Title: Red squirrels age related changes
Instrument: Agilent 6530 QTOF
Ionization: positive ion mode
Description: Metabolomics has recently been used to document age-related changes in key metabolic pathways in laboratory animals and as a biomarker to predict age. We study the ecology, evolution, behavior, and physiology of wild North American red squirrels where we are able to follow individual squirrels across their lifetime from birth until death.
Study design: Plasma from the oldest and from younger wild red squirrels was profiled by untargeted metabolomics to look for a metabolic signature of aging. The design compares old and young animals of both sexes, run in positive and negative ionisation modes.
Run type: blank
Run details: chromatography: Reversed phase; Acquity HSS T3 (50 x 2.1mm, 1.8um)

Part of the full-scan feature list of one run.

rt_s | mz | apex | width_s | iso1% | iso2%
1315 | 532.287 | 4.5e3 | 5 | - | -
1315 | 158.998 | 3.7e3 | 15 | - | -
1315 | 998.660 | 3.6e3 | 5 | - | -
1316 | 452.280 | 9.8e3 | 3 | - | -
1316 | 337.234 | 9.4e3 | 4 | - | -
1316 | 469.357 | 4.1e3 | 4 | 39 | -
1316 | 429.266 | 3.8e3 | 4 | - | -
1316 | 475.308 | 3.1e3 | 5 | - | -
1316 | 970.630 | 3.1e3 | 4 | 71 | -
1316 | 295.225 | 9.1e3 | 4 | 20 | -
1316 | 309.230 | 5.6e3 | 3 | 21 | -
1316 | 255.230 | 4.7e3 | 4 | - | -
1316 | 417.751 | 3.2e3 | 3 | - | -
1317 | 345.240 | 2.1e4 | 5 | 22 | 10
1317 | 305.246 | 1.6e4 | 5 | 22 | -
1317 | 285.222 | 9.6e3 | 3 | 24 | -
1317 | 359.194 | 6.3e3 | 4 | 30 | -
1317 | 437.324 | 6.0e3 | 4 | 27 | -
1317 | 267.210 | 5.9e3 | 3 | - | -
1317 | 116.986 | 5.6e3 | 48 | - | -
1317 | 551.338 | 4.5e3 | 4 | - | -
1317 | 567.383 | 3.6e3 | 2 | - | -
1317 | 331.226 | 6.8e3 | 4 | - | -
1317 | 327.239 | 6.1e3 | 4 | - | -
1317 | 491.332 | 3.0e3 | 9 | - | -
1318 | 369.241 | 1.7e4 | 4 | 26 | 12
1318 | 454.384 | 9.4e3 | 3 | - | -
1318 | 329.248 | 6.6e3 | 4 | - | -
1318 | 349.238 | 5.6e3 | 4 | - | -
1318 | 883.605 | 5.3e3 | 2 | 57 | 31
1318 | 361.234 | 4.3e3 | 5 | - | -
1318 | 443.300 | 3.8e3 | 6 | 31 | -
1318 | 536.291 | 3.3e3 | 5 | - | -
1318 | 457.304 | 3.2e3 | 4 | - | -
1318 | 279.230 | 4.8e3 | 10 | - | -
1318 | 553.349 | 4.4e3 | 2 | - | -
1318 | 415.315 | 3.6e3 | 2 | - | -
1318 | 307.241 | 3.1e3 | 5 | - | -
1319 | 505.348 | 1.4e4 | 5 | 33 | 19
1319 | 513.319 | 3.8e3 | 3 | - | -
1319 | 972.628 | 3.1e3 | 3 | 56 | -
1320 | 600.282 | 5.5e3 | 3 | 34 | 41
1320 | 996.641 | 3.1e3 | 4 | - | -
1320 | 539.311 | 2.2e4 | 3 | 60 | -
1320 | 287.633 | 9.0e3 | 4 | 28 | -
1320 | 801.982 | 7.7e3 | 2 | 89 | -
1320 | 548.302 | 6.8e3 | 3 | 53 | -
1320 | 289.632 | 6.4e3 | 3 | 49 | -
1320 | 798.974 | 6.2e3 | 3 | 52 | -
1320 | 558.293 | 5.8e3 | 5 | 56 | -
1320 | 604.293 | 5.5e3 | 4 | 55 | -
1320 | 487.321 | 4.8e3 | 5 | - | -
1321 | 288.634 | 1.6e4 | 4 | 30 | -
1321 | 397.309 | 6.7e3 | 6 | 34 | -
1321 | 415.320 | 4.7e3 | 3 | - | -
1321 | 287.134 | 3.4e3 | 4 | - | -
1321 | 283.265 | 3.2e3 | 3 | - | -
1321 | 455.322 | 3.1e3 | 7 | - | -
1321 | 341.264 | 9.2e3 | 9 | - | -
1321 | 813.980 | 3.5e3 | 3 | 81 | -
1321 | 560.301 | 3.3e3 | 4 | 52 | -
1322 | 509.336 | 9.7e3 | 4 | 49 | -
1322 | 551.314 | 7.3e3 | 3 | 66 | -
1322 | 532.318 | 4.1e3 | 3 | - | -
1322 | 260.639 | 2.0e4 | 4 | - | -
1322 | 500.278 | 1.3e4 | 4 | - | -
1322 | 300.634 | 4.8e3 | 4 | - | -
1322 | 258.624 | 4.0e3 | 3 | - | -
1322 | 563.311 | 3.6e3 | 3 | 59 | -
1322 | 997.635 | 3.5e3 | 5 | 85 | -
1323 | 590.323 | 2.1e4 | 4 | 36 | 9
1323 | 382.273 | 1.4e4 | 5 | 24 | -
1323 | 341.209 | 8.5e3 | 4 | 23 | -
1323 | 363.305 | 4.2e3 | 4 | - | -
1324 | 385.293 | 2.2e4 | 5 | 24 | -
1324 | 524.283 | 1.3e4 | 3 | - | -
1324 | 270.624 | 6.5e3 | 3 | - | -
1324 | 454.333 | 5.8e3 | 4 | - | -
1324 | 531.350 | 5.5e3 | 4 | - | -
1324 | 526.296 | 2.2e4 | 3 | - | -
1324 | 527.306 | 7.7e3 | 2 | 28 | -
1324 | 99.969 | 7.7e3 | 17 | - | -
1324 | 140.994 | 6.7e3 | 41 | - | -
1324 | 457.298 | 4.5e3 | 5 | 47 | -
1324 | 367.227 | 4.5e3 | 3 | - | -
1324 | 575.385 | 3.6e3 | 3 | - | -
1324 | 529.343 | 3.3e3 | 4 | - | -
1324 | 282.625 | 3.1e3 | 3 | - | -
1325 | 331.226 | 1.3e4 | 3 | 24 | -
1325 | 508.347 | 7.8e3 | 4 | - | -
1325 | 305.245 | 5.7e3 | 4 | - | -
1325 | 461.323 | 5.4e3 | 4 | - | -
1325 | 184.985 | 2.0e4 | 17 | 8 | 41
1325 | 337.237 | 1.6e4 | 3 | - | -
1325 | 145.954 | 9.7e3 | 17 | - | -
1325 | 424.364 | 9.3e3 | 5 | - | -
1325 | 459.310 | 7.5e3 | 4 | - | -
1325 | 507.362 | 7.1e3 | 3 | - | -
1325 | 485.326 | 4.2e3 | 5 | 39 | -
1325 | 371.267 | 3.9e3 | 3 | - | -
1326 | 299.258 | 1.1e4 | 3 | 22 | -
1326 | 387.253 | 8.3e3 | 3 | 30 | -
1326 | 407.333 | 7.3e3 | 4 | 23 | -
1326 | 417.335 | 6.3e3 | 3 | - | -
1326 | 375.254 | 5.3e3 | 4 | 21 | -
1326 | 439.323 | 5.0e3 | 3 | - | -
1326 | 491.330 | 4.3e3 | 3 | - | -
1326 | 245.161 | 3.7e3 | 3 | - | -
1326 | 489.325 | 3.2e3 | 3 | 40 | -
1326 | 535.324 | 3.1e3 | 5 | 43 | -
1326 | 343.227 | 3.0e3 | 2 | - | -
1326 | 468.390 | 2.2e4 | 4 | - | -
1326 | 315.233 | 1.2e4 | 3 | 22 | -
1326 | 451.363 | 1.0e4 | 4 | 31 | -
1326 | 496.348 | 7.9e3 | 3 | - | -
1326 | 324.149 | 6.8e3 | 2 | - | -
1326 | 600.283 | 5.1e3 | 2 | - | -
1326 | 306.175 | 4.1e3 | 2 | - | -
1326 | 283.174 | 3.8e3 | 3 | - | -
1327 | 512.416 | 1.5e4 | 5 | 30 | 8
1327 | 610.301 | 3.7e3 | 4 | - | -
1327 | 288.634 | 2.0e4 | 4 | - | -
1327 | 801.983 | 1.2e4 | 3 | 88 | -
1327 | 287.634 | 9.5e3 | 5 | 31 | -
1327 | 289.632 | 8.6e3 | 4 | 24 | -
1327 | 558.297 | 7.4e3 | 4 | - | -
1327 | 604.292 | 5.7e3 | 4 | 52 | -
1327 | 559.299 | 5.5e3 | 5 | - | -
1327 | 287.133 | 4.3e3 | 5 | - | -
1328 | 548.299 | 2.1e4 | 4 | 67 | -
1328 | 807.964 | 1.0e4 | 3 | 79 | -
1328 | 547.801 | 5.0e3 | 4 | - | -
1328 | 806.964 | 4.9e3 | 3 | 84 | -
1328 | 813.984 | 3.9e3 | 4 | 101 | -
1328 | 818.962 | 3.2e3 | 4 | 76 | -
1328 | 810.977 | 1.2e4 | 4 | 90 | -
1329 | 551.312 | 1.9e4 | 4 | 63 | -
1329 | 822.977 | 5.5e3 | 3 | 94 | -
1329 | 819.965 | 5.1e3 | 4 | 79 | -
1329 | 590.322 | 1.6e4 | 5 | 38 | -
1329 | 560.300 | 8.3e3 | 4 | 63 | -
1329 | 563.314 | 7.0e3 | 4 | 61 | -
1330 | 561.397 | 2.0e4 | 5 | 32 | 16
1330 | 556.442 | 5.0e3 | 7 | - | -
1330 | 445.298 | 3.8e3 | 3 | - | -
1330 | 269.247 | 1.2e4 | 4 | 26 | -
1330 | 605.424 | 7.8e3 | 5 | 33 | -
1330 | 979.587 | 4.9e3 | 3 | - | -
1330 | 258.624 | 3.6e3 | 6 | 32 | -
1330 | 955.579 | 3.4e3 | 2 | - | -
1331 | 973.625 | 2.2e4 | 3 | 56 | 18
1331 | 995.619 | 8.8e3 | 3 | 56 | -
1331 | 786.975 | 8.1e3 | 4 | 79 | -
1331 | 536.301 | 7.7e3 | 5 | 58 | -
1331 | 789.976 | 5.3e3 | 3 | 88 | -
1331 | 774.976 | 8.5e3 | 3 | 46 | 16
1331 | 777.975 | 7.2e3 | 4 | 84 | -
1331 | 184.073 | 5.5e3 | 4 | - | -
1331 | 535.301 | 5.0e3 | 4 | 43 | -
1331 | 506.295 | 4.6e3 | 3 | 50 | -
1331 | 649.450 | 3.2e3 | 5 | - | -
1332 | 762.978 | 9.1e3 | 3 | 90 | -
1332 | 534.298 | 5.5e3 | 3 | 34 | -
1332 | 240.100 | 5.3e3 | 4 | - | -
1332 | 524.801 | 5.3e3 | 3 | - | -
1332 | 333.241 | 2.1e4 | 5 | 24 | -
1332 | 293.247 | 1.5e4 | 3 | 22 | -
1332 | 580.291 | 4.7e3 | 5 | - | -
1332 | 586.306 | 3.2e3 | 4 | - | -
1333 | 530.322 | 1.8e4 | 4 | - | -
1333 | 454.294 | 1.6e4 | 3 | - | -
1333 | 956.652 | 5.6e3 | 4 | 70 | -
1333 | 980.654 | 5.0e3 | 6 | 64 | 94
1333 | 580.301 | 3.9e3 | 6 | - | -
1333 | 958.665 | 3.8e3 | 5 | 52 | -
1333 | 592.333 | 3.7e3 | 4 | - | -
1333 | 283.263 | 1.2e4 | 4 | 23 | -
1333 | 540.320 | 3.3e3 | 4 | 51 | -
1333 | 576.280 | 3.2e3 | 7 | 46 | -
1334 | 385.298 | 3.4e3 | 4 | - | -
1334 | 439.339 | 3.2e3 | 3 | - | -
1334 | 551.359 | 1.1e4 | 3 | - | -
1334 | 292.655 | 7.9e3 | 3 | - | -
1334 | 403.248 | 5.4e3 | 3 | - | -
1334 | 480.343 | 4.7e3 | 5 | - | -
1334 | 167.013 | 3.8e3 | 6 | - | -
1334 | 371.259 | 3.7e3 | 4 | - | -
1335 | 461.325 | 9.7e3 | 4 | 33 | -
1335 | 409.262 | 8.2e3 | 2 | - | -
1335 | 477.345 | 7.3e3 | 2 | - | -
1335 | 501.320 | 6.0e3 | 2 | - | -
1335 | 297.241 | 5.9e3 | 4 | 21 | -
1335 | 116.986 | 5.0e3 | 5 | - | -
1335 | 407.290 | 3.6e3 | 3 | - | -
1335 | 573.382 | 3.5e3 | 3 | - | -
1335 | 381.241 | 2.2e4 | 3 | - | -
1335 | 184.985 | 2.2e4 | 6 | 8 | 40
1335 | 309.240 | 1.5e4 | 3 | 21 | -
1335 | 505.349 | 1.5e4 | 4 | 37 | -
1335 | 487.339 | 1.5e4 | 4 | 32 | 25
